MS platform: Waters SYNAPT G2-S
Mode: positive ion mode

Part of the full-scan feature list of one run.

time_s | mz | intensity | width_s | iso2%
1716 | 311.206 | 9.4e2 | 3 | -
1716 | 365.192 | 6.0e2 | 14 | -
1716 | 662.350 | 4.2e2 | 3 | -
1716 | 161.059 | 3.8e2 | 7 | -
1716 | 240.209 | 3.7e2 | 2 | -
1716 | 355.201 | 3.5e2 | 7 | -
1716 | 357.273 | 3.2e2 | 5 | -
1716 | 237.150 | 5.1e2 | 3 | -
1716 | 468.194 | 4.9e2 | 6 | -
1716 | 273.168 | 3.8e2 | 12 | -
1716 | 341.195 | 3.3e2 | 3 | -
1716 | 320.296 | 7.7e2 | 5 | -
1716 | 399.105 | 7.2e2 | 5 | -
1716 | 435.206 | 6.0e2 | 6 | -
1716 | 232.989 | 5.7e2 | 13 | -
1716 | 279.096 | 5.6e2 | 4 | -
1716 | 169.086 | 5.1e2 | 7 | -
1716 | 780.486 | 4.9e2 | 4 | -
1716 | 446.217 | 3.8e2 | 6 | -
1718 | 320.291 | 4.8e2 | 8 | -
1718 | 309.204 | 4.2e2 | 10 | -
1718 | 249.147 | 4.1e2 | 9 | -
1718 | 255.121 | 3.8e2 | 5 | -
1718 | 251.200 | 3.8e2 | 10 | -
1718 | 203.106 | 3.6e2 | 11 | -
1718 | 207.101 | 3.3e2 | 7 | -
1719 | 133.029 | 9.6e2 | 5 | -
1719 | 282.205 | 8.5e2 | 6 | -
1719 | 245.078 | 8.2e2 | 4 | -
1719 | 323.183 | 4.6e2 | 6 | -
1719 | 265.141 | 4.5e2 | 12 | -
1719 | 177.054 | 3.7e2 | 8 | -
1719 | 135.044 | 7.3e2 | 9 | -
1719 | 780.497 | 3.7e2 | 4 | -
1719 | 205.124 | 3.7e2 | 4 | -
1719 | 277.141 | 3.7e2 | 4 | -
1719 | 201.163 | 3.3e2 | 4 | -
1719 | 293.134 | 3.2e2 | 6 | -
1720 | 281.136 | 3.6e2 | 3 | -
1720 | 121.028 | 9.4e2 | 5 | -
